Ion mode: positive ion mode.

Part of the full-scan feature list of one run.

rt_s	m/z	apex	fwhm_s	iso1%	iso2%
1026	531.398	5.4e1	7	-	-
1026	678.688	4.5e1	4	-	-
1026	575.427	4.2e1	5	-	-
1026	642.599	4.1e1	9	-	-
1026	698.660	3.2e1	5	-	-
1026	570.593	3.1e1	7	-	-
1026	547.500	2.9e1	10	-	-
1026	327.250	1.8e1	5	-	-
1026	546.505	5.1e1	4	-	-
1026	157.088	4.4e1	5	-	-
1026	661.635	4.1e1	4	-	-
1026	494.467	3.7e1	4	-	-
1026	645.619	3.1e1	3	-	-
1026	525.513	2.8e1	2	-	-
1026	326.878	2.5e1	5	-	-
1026	186.149	2.4e1	14	-	-
1027	602.564	6.7e1	10	-	-
1027	664.679	6.3e1	7	-	-
1027	539.530	4.2e1	6	-	-
1027	506.468	3.2e1	13	-	-
1027	515.380	2.3e1	5	-	-
1027	726.692	1.8e1	6	-	-
1027	548.521	7.7e1	15	-	-
1027	674.668	4.5e1	5	-	-
1027	567.574	4.1e1	6	-	-
1027	670.630	3.6e1	13	-	-
1027	541.558	3.2e1	5	-	-
1027	706.728	2.4e1	3	-	-
1027	974.816	1.8e1	5	-	-
1028	551.539	4.3e1	4	-	-
1028	637.652	3.9e1	13	-	-
1028	532.495	3.8e1	5	-	-
1028	523.501	3.0e1	6	-	-
1028	629.587	2.9e1	5	-	-
1028	838.850	2.8e1	7	-	-
1028	484.480	2.4e1	4	-	-
1028	915.449	1.9e1	4	-	-
1028	624.637	7.2e1	13	-	-
1028	574.532	6.6e1	21	-	-
1028	581.577	5.5e1	16	-	-
1028	157.085	4.8e1	8	-	-
1028	634.868	4.2e1	9	-	-
1028	663.661	3.8e1	9	-	-
1028	535.500	3.5e1	10	-	-
1028	663.464	3.1e1	3	-	-
1028	478.437	2.2e1	8	-	-
1028	724.663	1.9e1	2	-	-
1029	526.535	6.4e1	5	-	-
1029	567.561	5.4e1	6	-	-
1029	656.609	4.8e1	13	-	-
1029	520.492	4.8e1	3	-	-
1029	600.545	4.6e1	5	-	-
1029	688.683	4.4e1	7	-	-
1029	586.527	4.3e1	9	-	-
1029	401.944	2.7e1	12	-	-
1029	492.454	2.5e1	4	-	-
1029	699.650	1.8e1	4	-	-
1029	464.417	1.8e1	6	-	-
1029	676.677	5.7e1	9	-	-
1029	702.858	5.3e1	8	-	-
1029	553.550	4.5e1	12	-	-
1029	642.587	3.5e1	7	-	-
1029	470.465	2.4e1	4	-	-
1029	557.467	2.4e1	4	-	-
1029	741.896	1.8e1	6	-	-
1030	524.524	8.0e1	8	-	-
1030	662.655	8.0e1	21	-	-
1030	568.578	7.9e1	5	-	-
1030	630.605	6.9e1	5	-	-
1030	660.641	6.7e1	8	60	-
1030	690.687	5.2e1	10	-	-
1030	512.518	5.1e1	7	-	-
1030	692.704	4.5e1	5	-	-
1030	628.586	3.9e1	4	-	-
1030	584.616	3.8e1	2	-	-
1030	129.988	2.7e1	6	-	-
1030	714.693	2.5e1	5	-	-
1030	355.276	2.0e1	5	-	-
1030	576.553	8.1e1	3	-	-
1030	522.505	6.5e1	16	-	-
1030	565.545	4.8e1	6	-	-
1030	770.845	4.0e1	7	-	-
1030	558.501	3.9e1	4	-	-
1030	687.648	2.5e1	3	-	-
1030	355.288	2.0e1	5	-	-
1030	326.873	1.8e1	8	-	-
1031	634.881	6.6e1	14	-	-
1031	595.589	5.8e1	4	-	-
1031	619.596	5.0e1	24	-	-
1031	652.660	4.9e1	7	-	-
1031	469.930	4.3e1	15	-	-
1031	670.623	3.8e1	3	-	-
1031	646.627	7.8e1	19	-	-
1031	664.673	6.4e1	13	-	-
1031	510.499	6.4e1	15	36	-
1031	534.507	6.1e1	12	-	-
1031	621.614	6.1e1	19	-	-
1031	487.362	5.8e1	9	-	-
1031	583.597	4.6e1	5	-	-
1031	443.334	4.5e1	9	-	-
1031	933.531	3.7e1	4	-	-
1031	685.652	1.8e1	4	-	-
1032	575.412	5.3e1	10	-	-
1032	726.704	2.5e1	4	-	-
1032	468.457	2.3e1	8	-	-
1032	938.758	2.2e1	3	-	-
1032	341.271	2.1e1	4	-	-
1032	568.582	7.6e1	6	-	-
1032	630.592	6.9e1	15	-	-
1032	675.656	4.1e1	6	-	-
1032	498.505	4.1e1	11	-	-
1032	677.678	2.9e1	5	-	-
1032	666.815	2.3e1	4	-	-
1033	616.578	7.4e1	24	63	-
1033	546.497	5.2e1	5	-	-
1033	539.539	4.7e1	11	-	-
1033	625.637	3.7e1	9	-	-
1033	704.696	3.2e1	9	-	-
1033	682.627	3.2e1	4	-	-
1033	870.773	2.8e1	6	-	-
1033	488.381	2.4e1	3	-	-
1033	509.486	2.3e1	4	-	-
1033	720.732	2.1e1	4	-	-
1033	620.446	2.0e1	3	-	-
1033	143.071	1.9e1	5	-	-
1033	429.317	1.9e1	5	-	-
1033	699.651	1.9e1	3	-	-
1034	265.967	6.8e1	14	-	-
1034	579.572	6.5e1	7	-	-
1034	551.538	4.4e1	6	-	-
1034	649.651	4.2e1	6	-	-
1034	537.524	3.9e1	5	-	-
1034	615.553	3.6e1	6	-	-
1034	906.835	2.9e1	5	-	-
1034	1075.759	1.8e1	4	-	-
1034	658.620	6.2e1	16	-	-
1034	115.085	6.2e1	6	-	-
1034	628.576	4.6e1	5	-	-
1034	692.690	4.2e1	4	-	-
1034	157.088	3.7e1	3	-	-
1034	689.682	2.6e1	4	-	-
1035	498.906	6.2e1	15	-	-
1035	753.433	5.1e1	7	-	-
1035	1083.773	5.0e1	5	80	-
1035	680.477	4.9e1	7	58	-
1035	570.470	3.5e1	7	-	-
1035	777.536	3.4e1	5	-	-
1035	549.518	3.4e1	4	-	-
1035	703.438	2.2e1	4	-	-
1035	540.542	7.2e1	8	-	-
1035	672.629	5.1e1	3	-	-
1035	1348.891	4.8e1	6	-	-
1035	702.416	4.3e1	4	-	-
1035	619.447	3.8e1	14	-	-
1035	681.497	2.7e1	5	-	-
1035	877.850	1.8e1	11	-	-
1036	630.602	7.0e1	10	-	-
1036	443.343	6.1e1	4	-	-
1036	487.368	5.9e1	13	-	-
1036	422.339	5.7e1	10	-	-
1036	686.659	5.3e1	17	-	-
1036	521.493	2.6e1	4	-	-
1036	566.887	6.2e1	14	-	-
1036	614.546	5.3e1	4	-	-
1036	722.534	2.2e1	6	-	-
1037	701.416	7.9e1	8	59	-
1037	647.634	4.8e1	18	-	-
1037	586.536	4.6e1	12	-	-
1037	525.521	4.2e1	10	-	-
1037	611.626	3.6e1	5	-	-
1037	587.534	2.8e1	6	-	-
1037	629.576	2.7e1	4	-	-
1037	673.902	2.4e1	7	-	-
1037	1006.739	1.8e1	6	-	-
1037	528.436	1.7e1	5	-	-
1037	531.395	6.4e1	7	-	-
1037	678.699	5.7e1	6	-	-
1037	642.607	4.0e1	5	-	-
1037	670.623	3.8e1	4	-	-
1037	518.479	3.1e1	4	-	-
1037	706.703	2.8e1	3	-	-
1037	707.488	2.5e1	9	-	-
1038	596.603	7.6e1	3	-	-
1038	524.517	6.8e1	14	-	-
1038	496.479	4.5e1	8	-	-
1038	690.685	4.3e1	3	-	-
1038	401.942	3.1e1	4	-	-
1038	480.453	2.4e1	8	-	-
1038	609.621	5.9e1	16	-	-
1038	494.474	3.4e1	4	-	-
1038	598.615	3.0e1	5	-	-
1038	537.908	2.5e1	4	-	-
1038	933.519	2.0e1	5	-	-
1039	593.586	6.4e1	18	-	-
1039	589.544	3.9e1	4	-	-
1039	666.687	3.5e1	4	-	-
1039	577.555	5.0e1	22	-	-
1039	551.543	4.1e1	7	-	-
1039	654.609	3.6e1	3	-	-
1039	506.472	3.3e1	5	-	-
1039	498.496	3.0e1	4	-	-
1039	802.801	2.6e1	6	-	-
1039	186.147	2.1e1	4	-	-
1040	672.651	4.6e1	7	-	-
1040	619.596	4.4e1	5	-	-
1040	699.652	2.2e1	8	-	-
1040	362.930	7.8e1	21	-	-
1040	634.874	5.5e1	8	-	-
1040	546.503	5.1e1	10	-	-
1040	676.665	4.9e1	6	-	-
1040	447.896	3.1e1	4	-	-
1040	669.617	2.4e1	7	-	-
1041	676.678	5.8e1	8	56	70
1041	705.147	5.2e1	4	-	-
1041	605.580	5.1e1	18	-	-
1041	770.849	4.8e1	7	-	-
1041	692.162	3.7e1	6	-	-
1041	706.141	3.7e1	3	-	-
1041	673.650	3.5e1	6	-	-
1041	484.488	2.4e1	4	-	-
1041	530.853	2.3e1	5	-	-
1041	509.487	2.0e1	5	-	-
1041	640.664	2.0e1	3	-	-
1041	652.675	4.8e1	8	-	-
1041	492.452	2.6e1	12	-	-
1041	974.825	2.5e1	5	-	-
1041	573.513	2.3e1	9	-	-
1041	598.510	1.8e1	5	-	-
1041	933.534	1.7e1	4	-	-
1042	664.666	6.2e1	5	-	-
1042	628.574	4.9e1	5	-	-
1042	672.627	4.6e1	4	-	-
1042	637.636	3.9e1	4	-	-
1042	572.525	3.6e1	2	-	-
1042	665.686	3.4e1	3	-	-
1042	668.637	3.2e1	9	-	-
1042	547.498	2.9e1	7	-	-
1042	514.533	2.5e1	6	-	-
1042	1042.779	1.9e1	7	-	-
1042	1006.744	1.7e1	3	-	-
1042	702.217	5.4e1	8	-	-
1042	413.271	4.8e1	8	-	-
1042	838.827	4.0e1	5	-	-
1042	146.978	3.8e1	5	-	-
1042	525.510	3.2e1	4	-	-
1042	707.131	3.2e1	3	-	-
1042	129.988	2.9e1	11	-	-
1042	718.716	2.6e1	4	-	-
1042	535.506	2.3e1	5	-	-
1042	504.460	2.3e1	5	-	-
1042	730.723	2.2e1	5	-	-
1043	554.571	8.5e1	6	-	-
1043	590.564	8.4e1	5	-	-
1043	567.559	4.7e1	4	-	-
1043	643.594	3.3e1	16	-	-
1043	960.572	2.8e1	3	-	-
1043	741.881	2.4e1	6	-	-
1043	341.264	2.2e1	5	-	-
1043	498.908	6.4e1	5	-	-
1043	688.678	4.4e1	5	-	-
1043	670.635	4.2e1	6	-	-
1043	703.687	2.0e1	6	-	-
1044	624.627	6.3e1	6	-	-
1044	678.691	5.0e1	6	-	-
1044	623.632	4.8e1	11	-	-
1044	563.535	3.8e1	12	-	-
1044	603.571	3.5e1	7	-	-
1044	698.648	3.3e1	3	-	-
1044	587.533	3.3e1	3	-	-
1044	651.661	3.2e1	9	-	-
1044	802.788	2.9e1	4	-	-
1044	401.934	2.8e1	5	-	-
1044	1022.238	2.2e1	4	-	-
1044	493.462	2.1e1	9	-	-
1044	469.373	1.7e1	4	-	-
1044	554.562	8.2e1	7	-	-
1044	1003.251	7.8e1	7	99	88
1044	566.889	5.9e1	3	-	-
1044	579.572	5.5e1	5	-	-
1044	628.584	4.5e1	5	-	-
1044	665.672	3.6e1	6	-	-
1044	406.328	3.2e1	4	-	-
1044	401.946	2.6e1	4	-	-
1045	674.652	5.6e1	13	-	-
1045	633.623	4.5e1	14	-	-
1045	1019.220	3.2e1	5	-	-
1045	511.514	2.7e1	10	-	-
1045	619.598	4.6e1	2	-	-
1045	712.685	2.3e1	6	-	-
1046	581.580	6.4e1	14	-	-
1046	959.555	5.5e1	4	-	-
1046	611.615	4.1e1	7	-	-
1046	406.335	3.5e1	12	-	-
1046	777.572	3.3e1	6	-	-
1046	480.454	2.9e1	9	-	-
1046	575.533	2.9e1	8	-	-
1046	718.729	2.8e1	4	-	-
1046	516.461	2.3e1	4	-	-
1046	610.624	8.3e1	41	-	-
1046	560.521	4.8e1	6	-	-
1046	663.667	3.8e1	9	-	-
1046	586.524	3.3e1	4	-	-
1047	648.641	7.7e1	12	-	-
1047	510.506	5.3e1	8	-	-
1047	635.633	4.8e1	10	-	-
1047	661.646	3.6e1	7	-	-
1047	714.683	2.6e1	4	-	-
1047	664.679	6.2e1	5	-	-
1047	593.575	5.9e1	7	-	-
1047	672.636	5.7e1	3	-	-
1047	638.663	5.6e1	5	-	-
1047	607.605	4.8e1	7	-	-
1047	520.483	4.8e1	10	-	-
1047	561.515	3.0e1	4	-	-
1047	657.611	2.6e1	7	-	-
1047	530.456	2.3e1	5	-	-
1047	105.955	1.8e1	9	-	-
1048	833.467	8.2e1	3	-	-
1048	595.599	6.4e1	18	-	-
1048	570.589	3.2e1	6	-	-
1048	625.648	3.2e1	5	-	-
1048	576.548	7.9e1	3	-	-
1048	765.460	6.6e1	3	-	-
1048	630.590	6.1e1	4	51	-
1048	725.413	6.1e1	4	-	-
1048	1069.465	6.0e1	3	-	-
1048	534.493	5.5e1	5	-	-
1048	496.486	4.9e1	10	-	-
1048	905.521	4.8e1	2	-	-
1048	684.619	4.4e1	3	44	-
1048	647.625	4.2e1	12	-	-
1048	541.552	3.8e1	11	-	-
1049	839.460	5.7e1	4	-	-
1049	759.388	5.4e1	4	-	-
1049	551.532	4.2e1	7	-	-
1049	688.673	3.8e1	3	-	-
1049	532.474	3.3e1	4	-	-
1049	525.517	3.0e1	7	-	-
1049	1205.433	2.4e1	3	-	-
1049	115.087	7.0e1	30	-	-
1049	579.565	4.7e1	4	-	-
1049	508.488	4.5e1	7	-	-
1049	617.584	3.6e1	9	-	-
1049	668.610	3.6e1	4	-	-
1049	649.646	3.2e1	6	-	-
1049	518.467	3.0e1	4	-	-
1049	700.209	3.0e1	4	-	-
1050	562.529	8.0e1	6	-	-
1050	638.656	5.9e1	7	-	-
1050	619.609	4.1e1	6	-	-
1050	506.479	3.1e1	6	-	-
1050	575.415	3.0e1	6	-	-
1050	535.496	2.9e1	6	-	-
1050	715.675	2.1e1	4	-	-
1050	684.649	3.8e1	4	-	-
1050	558.504	3.2e1	9	-	-
1051	630.599	6.7e1	9	-	-
1051	660.646	6.3e1	14	-	-
1051	548.514	6.1e1	7	-	-
1051	600.546	4.5e1	7	-	-
1051	678.682	4.4e1	5	-	-
1051	399.308	2.7e1	5	-	-
1051	554.560	6.7e1	3	50	-
1051	609.612	5.8e1	15	-	-
1051	539.542	3.8e1	5	-	-
1051	698.656	2.8e1	10	-	-
1051	500.513	1.9e1	4	-	-
1052	576.557	7.3e1	3	-	-
1052	524.523	6.7e1	7	-	-
1052	658.627	6.3e1	16	-	-
1052	574.535	5.9e1	16	51	-
1052	656.614	5.0e1	8	-	-
1052	512.524	4.5e1	6	-	-
1052	546.508	4.2e1	5	-	-
1052	504.458	2.4e1	6	-	-
1052	682.640	2.1e1	4	-	-
1052	265.964	7.7e1	23	-	-
1052	644.612	7.3e1	9	-	-
1052	650.661	6.5e1	8	57	-
1052	664.670	6.2e1	3	-	-
1052	672.648	4.7e1	11	-	-
1052	611.626	3.4e1	5	-	-
1052	704.710	3.2e1	6	-	-
1052	557.448	2.5e1	4	-	-
1052	643.587	2.3e1	4	-	-
1052	716.690	1.8e1	5	-	-
1053	636.635	8.0e1	2	51	-
1053	550.539	7.4e1	4	51	-
1053	560.508	4.8e1	3	-	-
1053	577.548	4.5e1	8	-	-
1053	572.517	3.9e1	5	-	-
1053	561.526	2.1e1	5	-	-
1053	671.619	1.8e1	3	-	-
1053	486.260	1.8e1	3	-	-
1053	341.264	1.7e1	7	-	-
1053	565.546	4.8e1	4	-	-
1053	586.544	3.7e1	4	-	-
1053	938.770	2.2e1	3	-	-
1053	556.474	2.2e1	5	-	-
1054	621.618	5.6e1	10	-	-
